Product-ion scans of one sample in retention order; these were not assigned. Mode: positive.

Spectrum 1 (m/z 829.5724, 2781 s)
-----
184.0704 [0.89]
185.0739 [0.12]
219.1710 [1.00]
-----

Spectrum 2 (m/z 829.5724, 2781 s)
-----
184.1306 [0.05]
385.2744 [0.14]
411.4201 [0.07]
475.1388 [0.04]
525.3683 [0.13]
543.3071 [0.10]
669.4844 [0.10]
811.9169 [0.08]
829.5746 [1.00]
-----

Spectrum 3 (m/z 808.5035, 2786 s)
-----
241.1126 [0.06]
242.1777 [0.06]
370.1611 [0.36]
371.1731 [0.41]
372.1752 [0.19]
588.3753 [0.19]
589.3998 [0.80]
590.3962 [1.00]
749.5356 [0.04]
-----

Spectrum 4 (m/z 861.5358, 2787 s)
-----
184.0517 [0.19]
286.0150 [0.06]
325.3451 [0.05]
402.3644 [0.06]
444.4781 [0.05]
489.0240 [0.06]
492.4673 [0.04]
493.1934 [0.05]
505.2609 [0.14]
519.5275 [0.34]
523.3109 [0.26]
536.6735 [0.29]
537.8680 [0.05]
555.4731 [0.04]
587.5131 [0.04]
593.3739 [0.11]
599.6285 [0.11]
602.4165 [0.06]
643.2263 [0.05]
651.5626 [0.07]
713.5164 [0.04]
749.5957 [0.16]
751.3497 [0.13]
774.5472 [0.20]
801.8583 [0.14]
802.6646 [0.06]
803.3007 [0.30]
817.7208 [0.20]
823.5681 [0.09]
825.5304 [0.07]
834.3580 [0.05]
842.3998 [0.07]
843.5837 [1.00]
844.6404 [0.22]
845.5608 [0.06]
-----

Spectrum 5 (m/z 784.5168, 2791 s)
-----
163.1100 [0.05]
184.0703 [1.00]
203.1396 [0.14]
207.9958 [0.05]
219.1710 [0.47]
220.1744 [0.21]
260.1615 [0.07]
346.1704 [0.08]
347.1784 [0.05]
353.3702 [0.05]
437.3317 [0.07]
446.2349 [0.05]
-----

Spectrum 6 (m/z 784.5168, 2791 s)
-----
184.1267 [0.61]
208.0379 [0.10]
219.1272 [0.76]
334.2145 [0.05]
365.2829 [0.06]
366.2534 [0.06]
436.4139 [0.32]
437.5102 [1.00]
445.2736 [0.31]
459.3836 [0.30]
481.3883 [0.21]
502.2272 [0.23]
510.4085 [0.18]
556.5004 [0.12]
565.4406 [0.97]
566.4615 [0.26]
596.3619 [0.21]
638.3039 [0.18]
672.6685 [0.11]
695.5490 [0.16]
702.7407 [0.08]
725.5100 [0.18]
728.5854 [0.72]
741.4246 [0.14]
759.5109 [0.31]
766.7792 [0.46]
768.2783 [0.15]
769.6354 [0.78]
-----

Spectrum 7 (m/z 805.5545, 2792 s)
-----
241.1055 [0.07]
370.1934 [0.49]
588.3922 [1.00]
-----

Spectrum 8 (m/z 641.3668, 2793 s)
-----
137.0453 [0.07]
179.8208 [0.05]
194.9599 [0.12]
234.2922 [0.08]
235.0893 [0.08]
239.0726 [0.07]
286.3299 [0.11]
364.3493 [0.13]
365.3956 [0.07]
369.0923 [0.11]
391.1310 [0.11]
393.2914 [0.05]
399.3597 [0.08]
421.4669 [0.12]
423.1110 [0.13]
441.4905 [0.06]
449.4551 [0.21]
467.4862 [0.10]
492.5010 [0.06]
493.4743 [0.06]
495.3558 [0.07]
507.1590 [0.12]
509.5344 [0.13]
517.5616 [1.00]
550.6157 [0.10]
551.7033 [0.10]
553.4643 [0.19]
556.1904 [0.06]
557.6939 [0.06]
581.9988 [0.10]
596.5278 [0.05]
599.0338 [0.31]
606.2824 [0.10]
622.6225 [0.14]
623.5466 [0.68]
624.6450 [0.15]
-----

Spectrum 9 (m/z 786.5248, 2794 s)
-----
184.0497 [0.37]
260.1110 [0.58]
324.7435 [0.18]
566.6482 [0.17]
568.5322 [0.85]
600.9368 [0.30]
645.5480 [0.62]
701.8213 [1.00]
727.1387 [0.67]
730.4115 [0.12]
739.2246 [0.21]
768.4630 [0.52]
779.7583 [0.42]
-----

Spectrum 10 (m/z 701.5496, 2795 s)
-----
183.9702 [1.00]
641.4857 [0.05]
642.5174 [0.22]
643.5060 [0.11]
683.6672 [0.10]
-----

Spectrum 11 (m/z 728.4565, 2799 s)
-----
184.0208 [1.00]
219.1598 [0.04]
387.2564 [0.04]
389.3482 [0.04]
557.2776 [0.05]
583.4756 [0.06]
587.4800 [0.04]
623.8236 [0.05]
661.5402 [0.04]
668.5106 [0.12]
669.4799 [0.27]
672.5060 [0.05]
685.6367 [0.07]
687.4729 [0.10]
699.8917 [0.14]
711.0857 [0.08]
711.7067 [0.05]
-----

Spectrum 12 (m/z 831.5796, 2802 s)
-----
282.9317 [0.13]
401.2803 [0.89]
505.2251 [0.42]
507.3364 [0.21]
642.6018 [0.17]
655.4814 [0.26]
656.5317 [0.26]
677.4722 [0.26]
685.1582 [0.30]
708.5311 [1.00]
771.4904 [0.24]
772.4587 [0.54]
785.9370 [0.54]
813.3666 [0.34]
814.6442 [0.89]
-----

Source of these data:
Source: Homo sapiens
MS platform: LTQ Orbitrap Velos
Study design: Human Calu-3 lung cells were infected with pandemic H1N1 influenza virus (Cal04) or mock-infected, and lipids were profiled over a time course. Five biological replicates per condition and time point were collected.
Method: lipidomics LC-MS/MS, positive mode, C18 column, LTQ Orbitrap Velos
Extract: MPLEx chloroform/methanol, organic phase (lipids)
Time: 0 h
Treatment: mock infection
Strain: Calu-3
Material: cultured lung cells, lipid extract
Dataset: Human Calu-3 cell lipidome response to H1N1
